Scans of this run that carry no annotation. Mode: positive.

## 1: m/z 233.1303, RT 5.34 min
61.0124 68
70.0669 999
72.0825 84
86.0983 303
116.0727 134
120.0829 77
183.1521 74
211.1473 353
215.1423 85
229.1580 151

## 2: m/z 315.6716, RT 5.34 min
70.0670 999
72.0827 138
84.0828 128
86.0985 279
104.0551 113
129.1047 131
215.1428 252
229.1586 519
244.1334 241
272.1400 199

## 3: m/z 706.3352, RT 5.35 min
70.0669 999
84.0827 150
120.0830 109
129.1045 215
130.0521 102
147.0788 400
227.1063 75
244.1329 843
245.1359 102
631.3328 111

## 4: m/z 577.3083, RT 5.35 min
70.0669 999
72.0825 117
84.0826 120
86.0983 118
129.1044 140
136.0779 145
147.0787 253
227.1063 110
229.1582 163
244.1328 758

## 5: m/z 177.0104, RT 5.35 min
61.0123 62
70.0668 999
72.0825 103
86.0982 410
98.9772 608
104.0548 108
116.0726 235
116.9879 168
120.0828 101
169.0786 59

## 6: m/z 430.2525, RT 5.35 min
70.0669 999
72.0825 156
84.0826 128
86.0982 215
110.0733 105
129.1044 118
215.1423 128
229.1581 300
244.1327 411
272.1392 90

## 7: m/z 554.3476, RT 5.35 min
70.0669 999
72.0825 114
84.0826 107
86.0983 105
129.1044 106
136.0778 133
147.0787 210
227.1062 80
229.1581 219
244.1327 674

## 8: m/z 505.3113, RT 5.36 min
70.0669 999
72.0825 158
84.0826 112
86.0983 135
110.0733 111
129.1044 100
136.0779 119
147.0787 158
229.1581 280
244.1327 679

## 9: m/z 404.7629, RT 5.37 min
70.0669 999
72.0825 190
84.0826 143
86.0983 242
110.0733 121
129.1044 140
215.1423 140
229.1581 398
244.1328 547
245.1168 99

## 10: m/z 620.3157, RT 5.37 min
70.0669 999
72.0825 102
84.0826 118
120.0829 106
129.1044 156
136.0779 141
147.0787 332
227.1062 131
229.1582 104
244.1328 907

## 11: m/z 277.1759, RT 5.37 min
70.0669 999
72.0825 188
84.0826 133
86.0983 355
116.0727 240
120.0829 199
129.1044 136
215.1424 187
229.1581 428
244.1328 142

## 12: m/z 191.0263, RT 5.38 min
70.0669 999
72.0825 155
86.0983 560
98.9773 446
104.0548 137
116.0727 287
116.9880 145
120.0828 145
181.1000 170
183.1521 125

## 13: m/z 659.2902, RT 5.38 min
70.0669 999
72.0825 133
84.0826 129
129.1044 186
136.0778 163
147.0787 399
169.1362 119
227.1061 170
244.1327 965
245.1354 118

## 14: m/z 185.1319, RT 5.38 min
70.0669 999
72.0826 153
86.0983 643
98.9774 524
104.0549 125
116.0727 262
116.9881 163
120.0829 116
181.1000 129
183.1522 107

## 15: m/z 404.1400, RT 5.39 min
70.0669 999
72.0825 210
84.0826 147
86.0982 250
110.0733 122
129.1043 128
215.1422 97
229.1580 361
244.1326 504
245.1166 99

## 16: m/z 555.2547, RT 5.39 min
70.0669 999
72.0825 160
84.0826 101
86.0982 90
129.1043 115
136.0778 171
147.0786 244
227.1060 126
229.1580 202
244.1326 810

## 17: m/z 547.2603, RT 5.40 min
70.0669 999
72.0825 172
84.0826 99
86.0983 88
129.1044 92
136.0779 145
147.0787 192
227.1061 100
229.1581 172
244.1327 567

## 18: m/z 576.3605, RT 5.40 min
70.0669 999
72.0825 202
129.1043 119
136.0778 193
147.0787 244
169.1362 143
197.1315 118
227.1060 182
229.1581 118
244.1327 750

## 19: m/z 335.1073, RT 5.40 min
70.0669 999
72.0825 210
84.0826 171
86.0983 315
116.0727 144
129.1044 172
215.1423 124
229.1581 489
244.1327 378
245.1168 149

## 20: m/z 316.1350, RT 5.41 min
70.0669 999
72.0825 224
84.0826 168
86.0983 375
104.0548 155
116.0727 148
120.0829 129
129.1044 170
229.1581 513
244.1328 266

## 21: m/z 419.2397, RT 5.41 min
70.0669 999
72.0825 229
84.0826 136
86.0982 226
110.0732 109
129.1043 135
136.0778 125
229.1580 390
244.1326 652
245.1167 145

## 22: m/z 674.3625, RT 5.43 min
70.0668 999
72.0824 243
116.0726 130
136.0778 219
147.0786 182
169.1361 199
197.1314 119
227.1059 150
233.1317 98
244.1325 386

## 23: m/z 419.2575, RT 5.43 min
70.0669 999
72.0826 257
84.0827 134
86.0983 206
116.0727 89
129.1044 116
136.0779 115
229.1582 268
244.1328 430
245.1168 104

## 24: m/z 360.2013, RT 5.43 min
70.0669 999
72.0826 241
84.0827 164
86.0983 272
104.0549 113
116.0727 125
129.1044 137
229.1582 339
244.1328 290
245.1168 101

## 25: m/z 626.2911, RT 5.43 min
70.0668 999
72.0824 231
116.0725 113
136.0776 229
147.0784 232
169.1359 182
197.1312 130
227.1057 175
244.1323 564
261.1266 115

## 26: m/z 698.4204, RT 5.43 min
70.0669 999
84.0827 175
120.0830 130
129.1045 255
130.0521 125
147.0788 486
227.1063 90
244.1329 988
245.1357 100
630.3324 79

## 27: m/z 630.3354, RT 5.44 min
70.0671 999
72.0827 243
136.0782 266
147.0790 199
169.1366 224
197.1320 180
227.1066 229
233.1325 160
244.1334 589
261.1278 174

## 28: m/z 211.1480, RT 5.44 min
70.0671 620
72.0827 74
86.0985 378
98.9775 63
104.0551 144
116.0729 165
120.0832 95
181.1004 103
183.1525 133
211.1478 999

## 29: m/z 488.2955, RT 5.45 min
70.0668 999
72.0824 288
86.0982 127
136.0777 188
169.1360 117
197.1314 122
227.1058 169
229.1578 258
244.1325 494
261.1268 140

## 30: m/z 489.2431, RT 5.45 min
70.0669 999
72.0825 285
86.0983 116
116.0727 96
136.0779 174
147.0788 102
227.1061 113
229.1581 180
244.1327 354
261.1271 92

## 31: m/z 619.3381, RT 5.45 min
70.0668 999
72.0824 209
116.0726 95
136.0777 213
147.0786 221
169.1360 152
197.1314 106
227.1059 146
244.1325 520
261.1269 96

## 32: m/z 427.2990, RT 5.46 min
70.0669 999
72.0825 246
84.0826 124
86.0983 205
110.0733 88
129.1044 101
136.0779 117
229.1581 286
244.1328 392
245.1167 107

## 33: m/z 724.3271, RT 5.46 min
70.0670 999
84.0828 179
120.0831 132
129.1046 247
130.0523 118
147.0790 425
227.1066 90
244.1332 942
245.1357 80
630.3341 80

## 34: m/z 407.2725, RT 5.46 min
70.0669 999
72.0825 239
84.0826 140
86.0982 230
116.0726 118
129.1043 139
136.0778 129
229.1580 379
244.1326 508
245.1166 145

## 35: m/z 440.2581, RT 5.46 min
70.0669 999
72.0825 228
84.0826 124
86.0983 196
129.1044 126
136.0778 142
147.0787 94
229.1581 285
244.1327 427
245.1166 115

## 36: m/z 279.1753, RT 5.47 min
56.0511 212
70.0669 999
72.0825 191
86.0983 414
104.0548 365
116.0727 237
120.0828 206
129.1044 171
229.1581 540
244.1328 204

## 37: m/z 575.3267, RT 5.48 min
70.0669 999
72.0825 179
86.0983 106
129.1044 89
136.0779 223
147.0787 188
227.1060 110
229.1581 146
244.1327 540
245.1167 122

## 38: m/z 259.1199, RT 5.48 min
56.0511 220
70.0669 999
72.0825 184
86.0983 447
104.0548 399
116.0726 223
120.0828 198
129.1044 167
229.1580 550
244.1328 158

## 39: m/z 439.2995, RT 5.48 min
70.0668 999
72.0825 180
84.0826 132
86.0982 221
110.0732 105
129.1043 139
136.0777 166
229.1579 366
244.1326 417
245.1166 145

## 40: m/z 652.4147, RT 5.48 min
70.0669 999
72.0825 139
84.0827 105
129.1044 142
136.0779 347
147.0788 244
169.1363 119
227.1062 130
229.1582 91
244.1329 591

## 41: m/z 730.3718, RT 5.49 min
70.0670 999
84.0828 96
86.0985 149
120.0831 108
129.1046 107
136.0781 100
203.1062 107
244.1333 160
245.1174 96
428.2210 136

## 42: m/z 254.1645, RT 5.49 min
56.0511 185
70.0669 999
72.0825 133
86.0982 418
104.0548 347
116.0726 206
120.0828 174
129.1043 133
211.1473 246
229.1580 482

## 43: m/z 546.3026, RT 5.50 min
70.0668 999
72.0824 99
86.0982 109
129.1043 112
136.0778 269
147.0786 103
229.1579 321
244.1326 348
244.1687 102
245.1167 144

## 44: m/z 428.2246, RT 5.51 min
70.0669 999
72.0825 144
84.0826 143
86.0983 225
110.0733 103
129.1044 141
136.0778 193
229.1581 430
244.1328 207
245.1169 183

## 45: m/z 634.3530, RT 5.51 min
70.0669 999
120.0829 95
127.0888 105
129.1044 105
136.0779 349
147.0788 142
155.0840 109
229.1582 180
244.1329 345
245.1170 121

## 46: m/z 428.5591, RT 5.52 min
70.0669 999
72.0825 142
84.0826 143
86.0982 226
110.0733 105
129.1043 145
136.0778 169
229.1580 447
244.1327 187
245.1168 198

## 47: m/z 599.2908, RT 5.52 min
70.0669 999
84.0827 102
86.0983 114
120.0829 113
129.1044 120
136.0779 270
147.0788 103
229.1582 207
244.1329 299
245.1170 197

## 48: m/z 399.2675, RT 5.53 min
70.0669 999
72.0825 149
84.0826 156
86.0983 259
110.0733 115
129.1044 174
136.0779 155
229.1581 602
244.1328 174
245.1169 249

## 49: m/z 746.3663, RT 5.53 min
70.0671 999
86.0985 102
120.0832 136
129.1047 96
183.1525 90
203.1063 105
244.1334 138
244.1697 86
428.2213 106
437.2105 84

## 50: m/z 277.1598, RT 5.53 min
56.0512 319
70.0669 999
72.0826 168
84.0827 187
86.0983 433
104.0549 430
116.0727 229
120.0829 214
129.1044 184
229.1581 461

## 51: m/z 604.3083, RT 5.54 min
70.0670 999
84.0827 93
86.0984 94
120.0830 107
129.1045 104
136.0780 188
147.0789 76
229.1583 128
244.1330 177
245.1171 181

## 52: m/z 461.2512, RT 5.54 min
70.0669 999
72.0825 118
84.0826 130
86.0983 185
129.1044 158
136.0778 142
229.1581 401
244.1328 159
244.1689 103
245.1168 240

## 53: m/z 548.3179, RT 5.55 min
70.0669 999
72.0825 89
84.0826 102
86.0982 104
129.1043 130
136.0778 170
229.1580 282
244.1327 164
244.1689 108
245.1168 173

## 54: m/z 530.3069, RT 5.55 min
70.0669 999
72.0825 100
84.0826 105
86.0983 113
129.1044 138
136.0778 160
229.1581 301
244.1328 120
244.1690 122
245.1168 219

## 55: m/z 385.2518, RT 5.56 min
70.0670 999
72.0826 160
84.0827 161
86.0984 264
110.0734 97
116.0728 89
129.1045 174
136.0780 107
229.1583 509
245.1170 228

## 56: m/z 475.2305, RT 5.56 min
70.0669 999
72.0825 122
84.0826 139
86.0983 179
129.1044 165
136.0779 132
229.1581 314
244.1329 103
244.1691 114
245.1169 165

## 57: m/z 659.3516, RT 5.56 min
70.0670 999
84.0828 151
86.0984 133
110.0735 96
120.0831 148
129.1046 230
136.0780 154
147.0789 120
244.1332 334
244.1694 99

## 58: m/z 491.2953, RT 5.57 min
70.0670 999
72.0826 115
84.0827 133
86.0984 155
129.1046 159
136.0780 136
229.1584 375
244.1332 105
244.1694 117
245.1172 229

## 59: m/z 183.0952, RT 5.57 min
56.0511 180
70.0668 999
72.0824 157
86.0982 814
98.9772 762
104.0547 455
116.0725 337
116.9878 220
120.0827 190
181.0997 216

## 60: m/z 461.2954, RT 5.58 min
70.0669 999
72.0826 126
84.0827 142
86.0983 186
110.0734 81
129.1045 160
136.0779 123
229.1582 312
244.1329 82
245.1169 208

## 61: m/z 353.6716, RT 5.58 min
56.0511 164
70.0668 999
72.0825 144
84.0826 199
86.0982 315
104.0547 189
129.1043 202
229.1579 508
244.1689 111
245.1167 200

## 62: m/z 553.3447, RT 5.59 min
70.0669 999
72.0825 107
84.0826 107
86.0983 106
129.1044 130
136.0778 155
229.1581 237
244.1328 78
244.1690 109
245.1168 161

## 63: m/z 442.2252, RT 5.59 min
70.0669 999
72.0825 155
84.0826 161
86.0983 225
110.0733 93
129.1044 180
136.0778 138
229.1580 372
244.1690 83
245.1168 198

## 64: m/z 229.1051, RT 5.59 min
56.0510 126
70.0668 999
72.0824 129
86.0982 605
104.0547 263
116.0725 276
120.0827 192
129.1042 133
183.1519 134
211.1471 777

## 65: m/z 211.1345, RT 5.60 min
56.0512 110
70.0670 999
72.0827 113
86.0984 658
104.0550 356
116.0729 320
120.0831 185
129.1046 130
181.1003 125
183.1525 240

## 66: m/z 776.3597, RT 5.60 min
70.0671 999
84.0828 95
86.0985 100
129.1047 117
183.1525 99
203.1062 93
217.1375 137
244.1334 113
244.1697 172
428.2212 145

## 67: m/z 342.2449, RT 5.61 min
56.0511 162
70.0669 999
72.0825 158
84.0826 195
86.0983 332
104.0548 176
116.0727 95
129.1044 198
229.1581 400
245.1167 214

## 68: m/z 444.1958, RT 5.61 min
70.0669 999
72.0825 142
84.0826 163
86.0982 240
110.0733 97
129.1043 195
136.0778 147
229.1580 482
244.1690 97
245.1167 275

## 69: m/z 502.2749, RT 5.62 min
70.0668 999
72.0825 106
84.0826 111
86.0982 141
129.1043 140
136.0778 152
229.1579 394
244.1327 82
244.1689 110
245.1167 294

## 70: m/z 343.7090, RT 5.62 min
56.0511 146
70.0668 999
72.0825 164
84.0826 198
86.0982 329
104.0548 180
116.0726 106
129.1043 206
229.1579 531
245.1166 298

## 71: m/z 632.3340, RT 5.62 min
70.0670 999
84.0827 90
86.0984 78
110.0734 54
120.0830 132
129.1046 116
136.0780 146
229.1584 112
244.1331 73
245.1171 272

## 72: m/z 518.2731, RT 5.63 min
70.0669 999
72.0825 100
84.0826 112
86.0983 132
110.0733 89
129.1044 126
136.0779 138
229.1581 308
244.1691 79
245.1168 200

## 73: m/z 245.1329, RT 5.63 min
56.0511 105
70.0668 999
72.0824 123
86.0982 637
104.0547 160
116.0725 273
120.0827 223
129.1042 122
211.1471 522
229.1578 441

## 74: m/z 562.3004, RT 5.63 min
70.0669 999
72.0826 74
84.0827 85
86.0983 96
120.0829 93
129.1045 105
136.0780 168
229.1583 272
244.1330 73
245.1170 285

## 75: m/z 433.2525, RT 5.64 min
70.0669 999
72.0825 133
84.0826 168
86.0982 260
110.0733 106
120.0828 87
129.1044 186
136.0778 131
229.1581 529
245.1168 309

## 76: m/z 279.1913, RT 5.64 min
56.0511 185
70.0669 999
72.0825 186
86.0982 919
104.0548 307
116.0726 402
120.0828 353
129.1043 227
229.1580 820
245.1168 326

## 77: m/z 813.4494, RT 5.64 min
70.0671 999
84.0828 107
86.0985 89
129.1047 129
136.0782 102
203.1063 123
217.1374 172
229.1587 86
244.1335 149
244.1697 191

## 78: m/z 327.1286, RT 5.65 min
70.0669 999
72.0825 178
84.0826 186
86.0982 798
104.0548 156
116.0726 147
120.0828 168
129.1043 222
229.1580 715
245.1168 337

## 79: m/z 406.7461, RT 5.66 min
70.0669 999
72.0825 142
84.0826 166
86.0983 290
110.0733 119
116.0727 99
129.1044 184
136.0779 119
229.1581 624
245.1168 353

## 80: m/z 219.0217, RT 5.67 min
70.0668 865
72.0824 113
86.0981 999
104.0547 160
116.0725 171
120.0827 146
129.1042 103
183.1519 149
211.1470 854
212.1506 105

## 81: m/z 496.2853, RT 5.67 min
70.0669 999
72.0825 90
84.0826 112
86.0982 148
110.0733 89
120.0828 92
129.1043 116
136.0778 140
229.1580 385
245.1167 328

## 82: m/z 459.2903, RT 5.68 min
70.0669 999
72.0825 108
84.0826 138
86.0982 208
110.0732 99
120.0828 97
129.1043 156
136.0778 144
229.1580 502
245.1167 389

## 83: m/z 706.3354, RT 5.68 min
70.0670 999
84.0828 105
86.0985 144
129.1047 143
183.1525 120
203.1063 118
217.1221 106
244.1333 159
245.1174 92
428.2211 91

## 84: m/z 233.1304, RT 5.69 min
70.0668 999
72.0824 103
86.0982 688
104.0547 102
116.0725 141
120.0827 108
183.1519 161
211.1471 881
212.1507 102
229.1578 398

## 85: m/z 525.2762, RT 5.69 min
70.0669 999
72.0825 74
84.0826 94
86.0983 109
110.0733 74
120.0829 70
129.1044 87
136.0779 150
229.1581 332
245.1168 205

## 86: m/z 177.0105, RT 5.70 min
70.0668 952
72.0824 151
86.0981 940
98.9771 999
104.0546 194
116.0725 253
116.9878 320
120.0826 173
129.1042 99
136.0776 112

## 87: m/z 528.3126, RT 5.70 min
70.0669 999
72.0825 73
84.0826 86
86.0983 111
110.0733 73
120.0829 78
129.1044 85
136.0779 163
229.1581 393
245.1168 280

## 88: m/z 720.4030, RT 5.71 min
70.0671 999
86.0985 139
129.1047 112
183.1526 168
203.1063 121
211.1479 126
217.1222 146
244.1334 156
312.1970 119
428.2212 112

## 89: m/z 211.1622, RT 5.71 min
70.0670 999
72.0827 93
86.0985 666
98.9775 118
104.0550 94
116.0729 170
120.0831 110
136.0781 107
138.1302 90
183.1525 272

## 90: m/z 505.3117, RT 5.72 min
70.0669 999
72.0825 84
84.0826 94
86.0983 138
110.0733 82
120.0829 73
129.1044 95
136.0779 143
229.1581 388
245.1168 265

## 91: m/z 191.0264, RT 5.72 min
70.0668 999
72.0824 137
86.0981 801
98.9771 525
116.0724 236
116.9878 150
120.0826 153
136.0776 145
183.0943 207
183.1517 266

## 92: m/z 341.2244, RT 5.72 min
70.0669 999
72.0826 169
84.0827 160
86.0983 326
110.0733 89
116.0727 133
120.0829 105
129.1044 156
229.1581 515
245.1168 301

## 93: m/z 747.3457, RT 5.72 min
70.0670 999
86.0984 124
136.0781 84
183.1524 221
203.1062 105
211.1477 155
217.1220 186
244.1332 132
312.1968 148
428.2209 85

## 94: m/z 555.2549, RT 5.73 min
70.0670 999
84.0828 79
86.0984 102
120.0831 78
129.1046 79
136.0781 182
183.1524 77
229.1585 365
244.1332 76
245.1172 296

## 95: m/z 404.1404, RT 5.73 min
70.0669 999
72.0825 143
84.0826 139
86.0982 256
110.0733 110
116.0726 105
129.1043 134
136.0778 112
229.1580 624
245.1167 347

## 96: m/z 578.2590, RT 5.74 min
70.0669 999
84.0826 86
86.0983 132
120.0829 107
129.1044 95
136.0779 153
183.1522 100
229.1582 192
244.1329 95
245.1169 328

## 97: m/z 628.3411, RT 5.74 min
70.0669 999
84.0827 65
86.0984 94
120.0830 111
129.1045 63
136.0780 153
183.1523 86
211.1476 68
229.1583 139
245.1171 292

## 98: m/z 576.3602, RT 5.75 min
70.0670 999
72.0826 70
84.0827 90
86.0984 118
120.0830 96
129.1045 85
136.0780 131
183.1524 76
229.1584 123
245.1171 221

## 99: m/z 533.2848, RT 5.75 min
70.0668 999
72.0825 75
84.0826 77
86.0982 110
110.0733 71
120.0828 83
129.1043 79
136.0778 160
229.1580 321
245.1167 305

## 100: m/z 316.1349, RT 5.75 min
70.0669 999
72.0826 199
84.0827 145
86.0983 401
116.0728 165
120.0830 142
129.1045 151
136.0779 111
229.1582 638
245.1169 255

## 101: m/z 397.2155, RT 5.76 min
70.0669 999
72.0825 146
84.0826 136
86.0982 258
110.0733 105
116.0726 108
129.1043 136
136.0778 108
229.1580 622
245.1167 350

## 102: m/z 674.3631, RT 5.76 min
70.0670 999
84.0828 132
86.0984 171
129.1046 119
136.0781 100
183.1525 162
211.1478 121
217.1220 123
244.1332 131
312.1968 100

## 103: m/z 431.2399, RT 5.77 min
70.0669 999
72.0825 131
84.0826 124
86.0983 214
110.0733 95
120.0829 80
129.1044 120
136.0779 122
229.1581 490
245.1168 300

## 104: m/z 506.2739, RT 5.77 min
70.0669 999
72.0825 88
84.0826 83
86.0983 143
110.0733 70
129.1044 84
136.0779 145
183.1522 70
229.1581 388
245.1168 254

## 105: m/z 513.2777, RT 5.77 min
70.0669 999
72.0826 92
84.0827 85
86.0984 134
110.0734 82
120.0830 62
129.1045 72
136.0780 119
229.1582 250
245.1170 165

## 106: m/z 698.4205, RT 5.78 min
70.0670 999
86.0984 154
129.1046 104
183.1525 179
203.1062 117
211.1478 143
217.1220 153
244.1332 168
312.1969 139
428.2211 115

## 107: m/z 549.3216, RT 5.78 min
70.0669 999
72.0825 75
84.0826 76
86.0983 107
120.0829 79
129.1044 76
136.0779 160
183.1521 79
229.1581 280
245.1168 245

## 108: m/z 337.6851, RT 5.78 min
70.0669 999
72.0825 178
84.0826 142
86.0982 339
116.0726 158
120.0828 117
129.1043 171
229.1580 880
244.1326 113
245.1167 494

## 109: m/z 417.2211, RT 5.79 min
70.0668 999
72.0825 126
84.0826 123
86.0982 233
110.0732 99
116.0726 92
129.1043 133
136.0778 127
229.1579 578
245.1166 363

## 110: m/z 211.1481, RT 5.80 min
70.0671 389
72.0828 39
86.0985 249
98.9776 40
116.0730 70
120.0832 47
138.1303 46
183.0952 44
183.1527 142
211.1480 999

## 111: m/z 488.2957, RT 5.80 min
70.0669 999
72.0825 98
84.0826 99
86.0983 171
110.0733 87
129.1044 91
136.0778 135
229.1581 398
244.1327 78
245.1168 244

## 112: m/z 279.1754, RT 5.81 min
70.0669 983
72.0826 218
86.0983 428
116.0727 218
120.0829 216
129.1045 162
136.0779 191
229.1582 999
244.1329 129
245.1170 400

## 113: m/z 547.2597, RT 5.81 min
70.0669 999
72.0825 74
84.0827 73
86.0983 107
120.0829 67
129.1044 65
136.0779 147
183.1522 64
229.1582 234
245.1169 184

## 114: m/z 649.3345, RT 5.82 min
70.0670 999
84.0828 118
86.0984 170
129.1046 128
136.0781 104
183.1524 185
211.1478 148
217.1220 103
229.1585 133
244.1332 127

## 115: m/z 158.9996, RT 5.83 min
70.0668 674
72.0824 120
86.0981 567
98.9771 999
116.0725 178
116.9878 235
120.0827 148
136.0776 74
155.1200 61
158.9987 66

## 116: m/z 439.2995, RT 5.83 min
70.0669 999
72.0825 111
84.0826 110
86.0982 214
110.0733 99
129.1043 118
136.0778 123
229.1580 471
244.1327 132
245.1168 286

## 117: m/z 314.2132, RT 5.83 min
70.0669 999
72.0825 177
84.0826 134
86.0982 390
116.0726 175
120.0828 157
129.1043 158
229.1580 898
244.1327 151
245.1167 363

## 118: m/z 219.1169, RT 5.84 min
70.0668 999
72.0825 130
86.0982 554
98.9772 100
116.0726 153
120.0827 196
138.1298 81
183.1519 187
211.1471 912
212.1507 110

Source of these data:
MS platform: Q Exactive
Preparation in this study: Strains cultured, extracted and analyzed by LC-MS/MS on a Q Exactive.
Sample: run type: pooled QC
Data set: Tiny Earth JGI strains Batch 1
Keywords: Tiny Earth, JGI, Antibiotic Discovery
